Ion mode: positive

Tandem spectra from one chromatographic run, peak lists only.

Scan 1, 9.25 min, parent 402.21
# Top (70-100%)
275.1275; 229.1070
# High (30-70%)
197.0803; 353.1592; 169.0860; 335.1477; 321.1322; 109.0646; 95.0491; 132.0443; 81.0699; 293.1373; 303.1592; 95.0854; 107.0854; 151.0753; 173.0960; 307.1536

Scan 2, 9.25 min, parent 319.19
# Top (70-100%)
319.1891
# High (30-70%)
301.1789; 273.1844
# Mid (10-30%)
287.1634; 171.1165; 145.1009; 159.1165; 259.1697; 173.1322; 107.0853; 121.1013; 119.0853; 259.1324; 245.1524; 133.1009; 241.1588; 109.1012; 199.1116

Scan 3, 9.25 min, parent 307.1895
# Top (70-100%)
307.1888
# High (30-70%)
289.1787
# Mid (10-30%)
288.6963; 119.0854; 187.1113; 271.1688; 107.0854; 145.1008; 159.1166; 288.1956; 215.1067; 133.1010; 275.1620; 229.1225; 247.1316; 275.1272; 173.1325; 173.0957

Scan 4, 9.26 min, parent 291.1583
# Top (70-100%)
291.1580
# High (30-70%)
273.1844; 233.1532; 231.1374; 259.1323; 173.1321; 171.1165; 133.1010; 215.1429; 249.1478; 157.1010; 119.0856; 199.1112; 217.1217; 273.1483; 213.1275; 107.0853
# Mid (10-30%)
189.1269

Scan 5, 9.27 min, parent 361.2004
# Top (70-100%)
361.1993
# High (30-70%)
329.1738
# Mid (10-30%)
343.1894; 157.1007; 283.1685; 119.0853; 269.1533; 311.1634; 145.1011; 93.0697; 107.0853; 95.0854; 159.1163; 301.1796; 213.1261; 161.0959; 121.0645; 183.1168

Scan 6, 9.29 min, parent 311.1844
# Top (70-100%)
209.1169; 237.1113
# Mid (10-30%)
255.1221; 107.0854; 251.1632; 167.1062; 293.1743; 181.0857; 191.1064; 153.0544
# Low (0-10%)
149.0959; 159.1165; 219.1369; 173.0957; 111.0438; 219.1015; 133.1009; 119.0855

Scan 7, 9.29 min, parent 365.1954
# Top (70-100%)
365.1956; 289.1775
# High (30-70%)
333.1684; 93.0697; 121.1010; 95.0853; 107.0854; 157.1012; 119.0856; 161.0960; 135.0804; 145.1011; 105.0696; 109.0646; 159.1167; 185.1326; 133.1009; 273.1482

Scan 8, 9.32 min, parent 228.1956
# Top (70-100%)
95.0854; 175.1479; 109.1010
# High (30-70%)
81.0699; 83.0855; 97.1010
# Mid (10-30%)
193.1585; 133.1010; 119.0854; 228.1955; 93.0698; 151.1478; 147.1166; 111.0803; 211.1687
# Low (0-10%)
137.0961; 97.0646; 123.1164

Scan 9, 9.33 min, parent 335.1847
# Top (70-100%)
335.1837
# High (30-70%)
303.1581; 275.1636; 107.0852; 257.1526; 317.1743; 243.1375; 145.1008; 139.0752; 285.1480; 173.0957; 119.0853; 215.1421; 111.0803; 93.0697; 149.0959; 109.0646; 133.1010

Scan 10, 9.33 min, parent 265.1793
# Top (70-100%)
247.1689
# High (30-70%)
219.1741; 229.1584
# Mid (10-30%)
159.1166; 145.1010; 191.1064; 187.1116; 201.1632; 205.1217; 211.1478; 189.1271; 173.0959; 149.0958; 163.1114; 265.1801; 177.0907; 179.1063; 133.1011

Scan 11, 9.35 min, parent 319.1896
# Top (70-100%)
319.1892
# High (30-70%)
301.1785; 287.1273; 287.1634; 199.1113
# Mid (10-30%)
213.1271; 259.1325; 171.1165; 145.1009; 107.0854; 273.1843; 227.1425; 185.1319; 227.1073; 231.1378; 93.0695; 157.1008; 133.1009

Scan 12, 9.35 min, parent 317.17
# Top (70-100%)
317.1735
# Mid (10-30%)
299.1634; 257.1534; 271.1687; 299.1996; 119.0854; 197.1322; 285.1480; 95.0855; 107.0855; 157.1012; 133.1007; 183.1165; 81.0700; 239.1435; 171.1167; 145.1009; 159.1165

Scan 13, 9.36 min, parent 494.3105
# Top (70-100%)
494.3114; 476.3002
# Mid (10-30%)
116.0705; 84.0444; 248.1647
# Low (0-10%)
107.0853; 119.0856; 93.0698; 95.0853; 156.1019; 133.1010; 447.3465; 145.1012; 171.1162; 81.0699; 101.0595; 157.1013; 136.1119

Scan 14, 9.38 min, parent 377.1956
# Top (70-100%)
377.1934
# High (30-70%)
345.1687; 327.1582; 145.1011
# Mid (10-30%)
299.1635; 107.0853; 95.0852; 119.0853; 285.1482; 359.1833; 133.1009; 135.0801; 149.0959; 157.1009; 123.0802; 159.1166; 287.1282; 161.0954

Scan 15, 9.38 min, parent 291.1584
# Top (70-100%)
291.1577
# High (30-70%)
231.1374; 273.1841; 171.1165; 137.0957; 213.1272; 259.1324; 273.1481; 217.1222; 231.1016
# Mid (10-30%)
245.1530; 159.1162; 157.1007; 185.1321; 189.1273; 109.1009; 93.0699; 175.0750

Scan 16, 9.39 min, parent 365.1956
# Top (70-100%)
365.1931
# High (30-70%)
333.1684; 111.0804; 93.0698; 287.1642; 273.1484; 121.1010; 145.1008; 159.1166; 109.0647; 95.0856; 81.0698; 133.1011; 107.0854; 157.1011; 255.1375; 119.0852; 171.1164

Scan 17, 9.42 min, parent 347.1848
# Top (70-100%)
347.1836
# High (30-70%)
191.1061; 329.1737; 287.1633; 315.1577; 287.1273; 157.1009; 269.1533; 133.1008
# Mid (10-30%)
145.1009; 107.0854; 171.1165; 301.1787; 161.0956; 95.0855; 255.1383; 213.1263; 93.0696

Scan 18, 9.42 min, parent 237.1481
# Top (70-100%)
205.1221; 219.1378; 159.1167; 237.1477; 177.1272
# High (30-70%)
161.1323; 173.1323; 191.1428; 133.1010
# Mid (10-30%)
121.1009; 131.0853; 119.0854; 107.0853; 163.1115; 135.1166; 187.1115; 177.0911; 149.1324

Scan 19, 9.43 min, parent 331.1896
# Top (70-100%)
331.1890
# High (30-70%)
313.1785
# Mid (10-30%)
271.1686; 285.1841; 157.1008; 211.1115; 171.1172; 193.0856; 107.0853; 119.0854; 253.1583; 299.1632; 295.1692; 145.1009; 197.1331; 95.0854; 271.1330; 93.0697

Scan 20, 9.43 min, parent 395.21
# Top (70-100%)
107.0855; 109.0646; 395.2137; 81.0700; 95.0855; 259.1692; 119.0852
# High (30-70%)
143.0855; 135.0802; 123.0800; 133.1012; 105.0696; 121.1011; 107.0492; 159.1165; 109.1009; 93.0698; 145.1010

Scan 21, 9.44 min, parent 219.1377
# Top (70-100%)
219.1377
# Mid (10-30%)
159.1167; 187.1115; 145.1010
# Low (0-10%)
159.0802; 177.0909; 131.0853; 204.1144; 173.1323; 191.1429; 201.1271; 190.0985; 105.0697; 173.0958; 163.0752; 119.0853; 133.1011; 145.0648

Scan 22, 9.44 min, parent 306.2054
# Top (70-100%)
229.1584
# Mid (10-30%)
289.1785; 306.2094; 187.1117; 271.1683; 156.1016; 211.1482; 105.0698; 126.0913; 107.0850; 84.0808; 133.1006; 131.0852; 119.0855; 288.1978; 161.0955; 145.1010; 95.0854

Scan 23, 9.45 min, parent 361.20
# Top (70-100%)
361.1996
# High (30-70%)
329.1740; 343.1903; 119.0852; 107.0852; 269.1530; 283.1685
# Mid (10-30%)
145.1010; 157.1008; 301.1786; 241.1221; 109.1012; 135.0802; 171.1165; 311.1623; 213.1272; 81.0698; 93.0699

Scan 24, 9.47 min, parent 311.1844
# Top (70-100%)
193.1220
# High (30-70%)
109.0647; 261.1481; 209.1166
# Mid (10-30%)
219.1377; 151.0752; 135.0802; 243.1376; 149.0959; 237.1106; 177.0908; 235.1686; 233.1533; 279.1590; 85.0648
# Low (0-10%)
293.1745; 311.1868; 131.0852

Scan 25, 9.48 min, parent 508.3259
# Top (70-100%)
104.1069
# High (30-70%)
508.3267
# Mid (10-30%)
132.1018
# Low (0-10%)
178.1073; 86.0964

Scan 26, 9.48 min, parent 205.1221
# Top (70-100%)
205.1220; 159.1167
# High (30-70%)
131.0853
# Mid (10-30%)
187.1114; 145.1009
# Low (0-10%)
119.0853; 177.1272; 149.0959; 163.1115; 105.0697; 144.0932; 117.0697; 161.1321; 163.0753; 121.1008; 107.0853; 132.0930; 133.1010

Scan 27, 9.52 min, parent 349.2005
# Top (70-100%)
151.1115; 349.2003
# High (30-70%)
331.1895; 123.1167; 317.1740; 271.1686; 81.0699; 107.0852; 145.1008; 133.1009; 105.0696; 229.1221
# Mid (10-30%)
95.0852; 135.0800; 109.1010; 121.1010; 171.1166; 299.1635

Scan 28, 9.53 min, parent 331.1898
# Top (70-100%)
331.1891
# High (30-70%)
313.1787; 271.1688; 93.0697
# Mid (10-30%)
299.1634; 145.1007; 285.1841; 107.0854; 271.1328; 253.1220; 153.0909; 197.1320; 211.1115; 119.0851; 161.0957; 133.1009; 159.1167; 95.0852

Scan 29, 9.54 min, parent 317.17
# Top (70-100%)
317.1732
# High (30-70%)
299.1631
# Mid (10-30%)
299.1996; 257.1531; 197.1320; 107.0854; 271.1685; 225.1268; 119.0853; 285.1473; 133.1011; 93.0699; 145.1008; 109.1009; 171.1164; 157.1009; 215.1431; 105.0696

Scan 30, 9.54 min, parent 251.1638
# Top (70-100%)
219.1377
# High (30-70%)
173.1322
# Mid (10-30%)
191.1426; 145.1009
# Low (0-10%)
251.1623; 131.0852; 119.0853

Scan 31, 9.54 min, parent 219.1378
# Top (70-100%)
219.1376; 173.1322
# Mid (10-30%)
145.1009; 131.0853; 191.1427; 159.1167
# Low (0-10%)
119.0854; 177.0906; 159.0802; 201.1271; 105.0699; 187.1112; 117.0698; 147.1164; 158.1090; 133.1007; 107.0854; 163.0752

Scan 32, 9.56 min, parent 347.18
# Top (70-100%)
347.1835
# High (30-70%)
315.1949; 315.1579; 329.1781; 287.1632; 107.0852; 119.0854; 255.1382
# Mid (10-30%)
81.0699; 269.1534; 93.0696; 171.1167; 95.0855; 159.1168; 135.0802; 131.0852; 157.1006; 213.1266

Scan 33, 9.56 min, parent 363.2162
# Top (70-100%)
331.1898; 345.2055
# High (30-70%)
285.1842; 363.2162; 271.1673
# Mid (10-30%)
161.0958; 119.0855; 95.0855; 313.1786; 149.0961; 159.1167; 171.1167; 257.1534; 133.1009; 157.1010; 145.1007; 93.0698; 243.1377

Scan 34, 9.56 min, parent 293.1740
# Top (70-100%)
261.1481; 233.1532
# High (30-70%)
293.1741; 215.1428
# Mid (10-30%)
173.1321; 119.0853; 275.1632; 201.1272; 107.0853; 133.1009; 145.1007; 177.0906; 159.1164; 243.1375; 109.1012; 121.1011; 173.0957; 95.0855

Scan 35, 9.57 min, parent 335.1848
# Top (70-100%)
335.1836
# High (30-70%)
303.1581; 317.2104; 95.0853; 243.1367; 133.1011; 109.1009; 107.0855; 121.1010; 201.1268; 119.0853; 135.0802; 317.1733; 275.1640; 157.1007; 257.1534; 109.0646; 159.1167

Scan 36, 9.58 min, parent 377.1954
# Top (70-100%)
377.1935
# High (30-70%)
345.1695; 121.1009; 123.0803; 299.1631; 107.0854; 119.0854; 285.1481; 145.1008; 109.1009; 109.0645; 133.1012
# Mid (10-30%)
173.0959; 161.0958; 149.0956; 95.0854; 93.0698; 171.1171

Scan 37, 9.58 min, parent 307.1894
# Top (70-100%)
167.0701; 289.1789
# High (30-70%)
189.1270; 307.1890; 121.1010; 131.0853; 261.1844
# Mid (10-30%)
247.1689; 271.1300; 159.1164; 229.1582; 107.0853; 145.1010; 147.1166; 187.1114; 119.0855; 215.1071; 271.1686

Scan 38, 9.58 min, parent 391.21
# Top (70-100%)
149.0231; 391.2127
# Mid (10-30%)
119.0853; 107.0854; 95.0855; 359.1853; 121.1011; 81.0699; 145.1004; 313.1786; 109.1012; 157.1011; 161.0963; 93.0696; 123.0801; 105.0695; 109.0647; 373.1992

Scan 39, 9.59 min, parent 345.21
# Top (70-100%)
345.2051
# High (30-70%)
313.1788; 107.0852; 327.1944; 95.0853
# Mid (10-30%)
119.0852; 171.1163; 121.1009; 211.1110; 135.0803; 225.1273; 285.1480; 327.1578; 105.0697; 183.1171; 145.1012; 109.1009; 133.1007

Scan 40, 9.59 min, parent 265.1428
# Top (70-100%)
233.1533
# High (30-70%)
95.0490
# Mid (10-30%)
205.1586; 173.1323; 215.1429; 191.1064; 121.0646; 135.0802; 145.1011; 205.1221; 187.1478; 123.0803; 133.1011; 119.0855; 173.0962; 149.0960; 109.1010; 127.0752

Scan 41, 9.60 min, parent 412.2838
# Top (70-100%)
112.0755
# High (30-70%)
119.0854; 96.0806; 394.2741; 93.0697; 204.1018; 95.0852; 81.0699; 105.0697; 107.0853; 121.1010; 159.1165; 145.1004; 363.1791; 147.1167
# Mid (10-30%)
157.1007; 133.1007; 188.1061

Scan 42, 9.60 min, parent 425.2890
# Top (70-100%)
109.1011
# High (30-70%)
95.0490; 155.0701
# Mid (10-30%)
93.0698; 193.1585; 81.0699; 159.1167; 109.0646; 121.1010; 135.1166
# Low (0-10%)
123.1167; 95.0854; 107.0853; 151.1116; 83.0492; 133.1011; 145.1009; 119.0853

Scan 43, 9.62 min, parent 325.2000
# Top (70-100%)
237.1117
# High (30-70%)
209.1169
# Mid (10-30%)
191.1066; 293.1738; 181.0490
# Low (0-10%)
219.1012; 153.0545; 145.1008; 269.1373; 95.0853; 107.0853; 121.1009; 81.0700; 133.1008; 159.1166; 109.0647; 173.0959; 233.1161

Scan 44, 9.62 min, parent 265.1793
# Top (70-100%)
233.1530; 265.1795
# High (30-70%)
247.1689; 219.1741; 205.1221; 205.1583
# Mid (10-30%)
95.0490; 177.0908; 173.1321; 145.1009; 149.0958; 233.1182; 191.1064; 173.0961; 215.1426; 131.0853; 135.0802; 119.0854

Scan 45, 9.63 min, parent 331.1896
# Top (70-100%)
331.1891
# High (30-70%)
313.1789
# Mid (10-30%)
285.1843; 271.1687; 296.1718; 119.0854; 299.1631; 111.0438; 107.0853; 197.1320; 121.1009; 211.1477; 145.1010; 157.1011; 159.1165; 133.1011; 147.1165; 271.1331

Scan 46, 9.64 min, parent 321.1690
# Top (70-100%)
321.1675
# High (30-70%)
303.1949; 119.0854; 107.0855
# Mid (10-30%)
289.1428; 229.1222; 159.1168; 145.1009; 109.1011; 261.1483; 133.1010; 289.1790; 201.1271; 121.1009; 243.1390; 275.1996; 95.0852; 81.0699

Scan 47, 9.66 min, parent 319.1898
# Top (70-100%)
319.1891
# High (30-70%)
284.1716; 301.1785; 301.2149; 199.1113; 157.1012
# Mid (10-30%)
287.1636; 107.0854; 171.1167; 121.1011; 145.1009; 119.0854; 273.1842; 109.0646; 95.0854; 213.1274; 259.1690; 109.1011

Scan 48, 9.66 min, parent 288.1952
# Top (70-100%)
288.1948; 106.0861
# High (30-70%)
88.0756
# Mid (10-30%)
148.1118; 227.2002; 270.1843
# Low (0-10%)
216.1377; 200.1429; 125.0957; 228.1392; 242.1882; 218.1526; 146.0963; 106.0648; 95.0853; 167.1424; 109.1009; 270.2419

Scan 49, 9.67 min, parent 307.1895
# Top (70-100%)
289.1790; 307.1895
# High (30-70%)
275.1632; 159.1165; 177.1270; 133.1010; 187.1114; 119.0855; 129.0366; 107.0855; 109.1010; 145.1012; 95.0853; 173.1324; 173.0958; 121.1010; 205.1224; 247.1318

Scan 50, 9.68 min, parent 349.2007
# Top (70-100%)
233.1168
# High (30-70%)
349.1996; 85.1012; 317.1740; 171.1166; 159.1167; 105.0696; 271.1685; 257.1526; 119.0854; 93.0698; 133.1010; 183.1162
# Mid (10-30%)
331.1896; 107.0853; 173.1325; 285.2191; 131.0853

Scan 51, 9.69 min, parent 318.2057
# Top (70-100%)
283.1686
# High (30-70%)
301.1789
# Mid (10-30%)
171.1161; 199.1115; 119.0853; 286.1486; 107.0854; 255.1743; 258.1553
# Low (0-10%)
223.1108; 300.2018; 157.1014; 105.0697; 145.1009; 81.0698; 99.0803; 241.1582; 185.0958

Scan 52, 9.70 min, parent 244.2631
# Top (70-100%)
226.2527
# Mid (10-30%)
244.2630; 83.0855
# Low (0-10%)
97.1010

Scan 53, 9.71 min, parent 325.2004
# Top (70-100%)
209.1169; 237.1117
# High (30-70%)
307.1894
# Mid (10-30%)
265.1794; 279.1949; 269.1374; 293.1736; 325.2036
# Low (0-10%)
191.1064; 163.1115; 251.1261; 127.0752; 247.1689; 181.1220; 223.1317; 149.0959; 107.0489; 121.1010

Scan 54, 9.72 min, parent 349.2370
# Top (70-100%)
215.1793; 257.1895
# High (30-70%)
239.1792; 173.1322; 229.1946; 233.1164; 145.1009; 349.2365; 159.1165; 119.0854; 133.1009; 131.0855; 109.1011; 121.1010; 93.0697; 107.0854; 95.0853; 105.0697

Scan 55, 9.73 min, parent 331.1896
# Top (70-100%)
331.1895
# High (30-70%)
313.1786
# Mid (10-30%)
271.1683; 313.2170; 299.1631; 285.1843; 133.1011; 95.0854; 157.1009; 81.0700; 211.1476; 239.1432; 105.0698; 145.1009; 225.1274; 119.0854; 253.1580; 107.0854

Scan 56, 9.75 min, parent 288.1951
# Top (70-100%)
200.1429
# High (30-70%)
218.1537; 288.1965; 125.0959
# Mid (10-30%)
146.0961; 232.1692; 162.1275; 106.0650
# Low (0-10%)
164.1067; 172.1112; 171.1038; 167.1426; 85.0285; 214.1581; 94.0650

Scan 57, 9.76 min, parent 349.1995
# Top (70-100%)
349.1996
# High (30-70%)
331.1893; 317.1738; 159.1166; 145.1010; 271.1690; 107.0854; 133.1010; 121.1010
# Mid (10-30%)
119.0852; 95.0854; 109.1010; 187.1117; 81.0699; 229.1220; 105.0699; 109.0647; 93.0697

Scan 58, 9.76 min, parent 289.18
# Top (70-100%)
289.1790
# High (30-70%)
229.1225; 271.1687
# Mid (10-30%)
189.1273; 85.0284; 229.1583; 187.1114; 171.1163; 257.1167; 173.0959; 133.1010; 145.1011; 215.1066; 169.1010; 159.1165; 183.1168; 157.1011; 231.1375

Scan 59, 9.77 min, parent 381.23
# Top (70-100%)
191.1065; 349.2007; 107.0854
# High (30-70%)
145.0426; 331.1923; 109.1012; 95.0855; 157.1008; 159.1165; 93.0698; 147.1165; 219.1370; 121.1009; 145.1007; 119.0852; 135.0806; 129.0470; 133.1006

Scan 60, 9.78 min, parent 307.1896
# Top (70-100%)
155.1064
# High (30-70%)
307.1894; 275.1638; 113.0959; 261.1844; 289.1791; 95.0854
# Mid (10-30%)
145.1009; 159.1168; 187.1116; 109.0647; 215.1069; 119.0856; 247.1690; 247.1311; 97.0647; 109.1011; 121.1011
